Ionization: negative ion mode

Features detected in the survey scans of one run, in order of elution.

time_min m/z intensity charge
14.68 140.900 1.2e1 -
14.68 297.246 7.1e0 -
14.69 925.225 1.4e1 -
14.69 136.892 1.3e1 -
14.71 101.967 8.1e0 -
14.73 547.184 1.8e1 -
14.73 246.860 1.0e1 -
14.73 590.130 8.1e0 -
14.74 379.152 1.8e1 -
14.74 515.233 1.3e1 -
14.76 549.171 2.4e1 -
14.78 180.844 1.1e1 -
14.78 145.900 9.6e0 -
14.79 132.923 8.1e0 -
14.79 637.158 8.0e0 -
14.81 551.182 1.3e1 -
14.81 160.933 1.2e1 -
14.81 201.894 6.3e0 -
14.83 143.897 1.0e1 -
14.83 221.805 6.0e0 -
14.85 176.854 2.0e1 -
14.88 379.151 1.2e1 -
14.90 112.986 2.7e1 -
14.90 547.166 1.6e1 -
14.90 118.926 1.5e1 -
14.91 158.891 2.1e1 -
14.91 132.865 8.1e0 -
14.93 198.897 1.9e1 -
14.93 180.943 1.6e1 -
14.93 591.130 9.1e0 -
14.95 140.900 1.6e1 -
14.96 161.892 2.2e1 -
14.96 178.843 2.0e1 -
14.96 178.945 1.0e1 -
14.96 236.872 6.1e0 -
14.98 925.243 1.8e1 -
14.98 486.286 9.1e0 -
15.00 144.893 2.9e1 -
15.00 156.893 2.5e1 -
15.00 200.892 2.2e1 -
15.00 122.965 1.3e1 -
15.00 182.989 8.1e0 -
15.02 169.879 2.4e1 -
15.02 242.862 2.2e1 -
15.02 293.180 1.4e1 -
15.02 261.817 1.3e1 -
15.02 593.155 1.3e1 -
15.03 134.895 1.9e1 -
15.03 325.190 1.8e1 -
15.03 264.811 1.0e1 -
15.03 132.868 6.1e0 -
15.05 158.894 2.6e1 -
15.07 145.896 1.0e1 -
15.08 244.865 1.3e1 -
15.08 158.936 7.1e0 -
15.10 262.823 2.0e1 -
15.10 200.857 1.5e1 -
15.10 912.415 6.1e0 -
15.10 397.226 5.6e0 -
15.12 140.898 1.4e1 -
15.13 238.862 1.7e1 -
15.15 113.928 1.8e1 -
15.15 102.934 9.1e0 -
15.15 425.254 8.1e0 -
15.15 362.741 7.1e0 -
15.17 123.903 1.7e1 -
15.17 190.886 1.2e1 -
15.17 237.869 1.1e1 -
15.19 112.988 2.6e1 -
15.19 118.927 1.8e1 -
15.19 293.177 1.7e1 -
15.19 926.258 1.7e1 -
15.19 134.864 7.7e0 -
15.20 134.892 1.7e1 -
15.20 234.817 9.1e0 -
15.22 167.874 1.2e1 -
15.22 154.946 1.0e1 -
15.22 501.126 7.1e0 -
15.25 325.177 2.0e1 -
15.25 171.874 1.0e1 -
15.25 326.189 1.0e1 -
15.25 791.193 6.1e0 -
15.27 178.845 2.1e1 -
15.27 101.935 2.1e1 -
15.29 199.852 2.3e1 -
15.29 176.846 1.4e1 -
15.29 188.884 1.2e1 -
15.29 243.821 9.1e0 -
15.29 239.872 9.1e0 -
15.30 134.897 2.4e1 -
15.30 198.899 1.4e1 -
15.32 242.867 1.9e1 -
15.32 142.892 1.8e1 -
15.32 265.145 5.9e0 -
15.34 240.868 1.9e1 -
15.34 238.866 1.7e1 -
15.34 140.902 1.7e1 -
15.34 457.313 1.6e1 -
15.37 325.182 2.6e1 -
15.37 637.151 1.9e1 -
15.37 234.873 1.0e1 -
15.41 132.868 8.8e0 -
15.41 219.980 6.1e0 -
15.42 174.861 1.4e1 -
15.42 245.818 1.0e1 -
15.44 186.890 6.1e0 -
15.46 259.821 1.8e1 -
15.46 501.134 7.1e0 -
15.47 143.899 2.5e1 -
15.47 142.895 2.2e1 -
15.47 260.816 1.9e1 -
15.49 240.873 2.5e1 -
15.51 714.192 2.0e1 -
15.51 212.834 1.5e1 -
15.51 593.142 7.4e0 -
15.53 223.798 1.4e1 -
15.53 102.933 7.1e0 -
15.54 118.929 1.6e1 -
15.56 167.877 1.3e1 -
15.56 182.992 1.1e1 -
15.58 637.156 1.8e1 -
15.58 225.799 1.4e1 -
15.58 178.891 7.9e0 -
15.59 114.936 2.8e1 -
15.59 200.859 2.0e1 -
15.59 143.897 1.4e1 -
15.59 261.817 1.0e1 -
15.61 258.822 1.7e1 -
15.61 304.788 9.1e0 -
15.61 505.158 8.1e0 -
15.63 714.177 1.9e1 -
15.63 221.803 1.2e1 -
15.63 486.287 1.0e1 -
15.64 100.968 2.1e1 -
15.64 302.776 1.1e1 -
15.64 132.923 6.1e0 -
15.66 234.818 1.4e1 -
15.66 811.156 1.0e1 -
15.66 246.826 8.1e0 -
15.66 187.888 8.1e0 -
15.68 144.922 8.5e0 -
15.68 314.723 6.1e0 -
15.70 485.346 1.5e1 -
15.70 125.930 1.2e1 -
15.71 174.860 7.4e0 -
15.71 219.982 6.1e0 -
15.75 134.896 2.1e1 -
15.75 293.180 1.3e1 -
15.75 134.867 1.1e1 -
15.75 574.093 6.1e0 -
15.76 357.153 1.7e1 -
15.76 190.888 1.3e1 -
15.76 154.947 1.2e1 -
15.76 145.901 1.2e1 -
15.78 180.839 1.6e1 -
15.78 188.883 8.1e0 -
15.80 176.843 2.2e1 -
15.80 1001.250 1.1e1 -
15.80 473.133 9.1e0 -
15.80 187.888 8.1e0 -
15.81 243.819 1.3e1 -
15.81 805.205 1.2e1 -
15.81 234.872 9.5e0 -
15.83 158.890 2.7e1 -
15.83 969.200 6.1e0 -
15.85 134.892 2.1e1 -
15.85 789.207 1.2e1 -
15.87 381.179 2.8e1 -
15.87 184.889 1.2e1 -
15.88 136.892 1.2e1 -
15.88 715.184 1.2e1 -
15.88 184.860 1.1e1 -
15.88 239.870 7.1e0 -
15.90 176.847 2.4e1 -
15.90 102.935 6.4e0 -
15.92 325.188 2.7e1 -
15.92 260.813 1.5e1 -
15.92 143.898 1.3e1 -
15.92 219.979 1.1e1 -
15.92 303.772 1.0e1 -
15.92 448.242 8.1e0 -
15.93 134.866 1.2e1 -
15.95 216.849 2.2e1 -
15.95 101.932 2.0e1 -
15.95 140.901 1.4e1 -
15.97 178.844 2.7e1 -
15.97 278.780 1.3e1 -
15.97 278.987 4.1e0 -
15.98 123.903 2.7e1 -
15.98 125.901 2.3e1 -
16.00 577.161 9.1e0 -
16.00 681.541 7.1e0 -
16.02 258.811 1.2e1 -
16.02 132.923 1.1e1 -
16.02 218.820 6.2e0 -
16.04 140.899 1.1e1 -
16.04 424.373 1.1e1 -
16.04 397.233 9.3e0 -
16.04 301.777 6.1e0 -
16.05 136.893 1.2e1 -
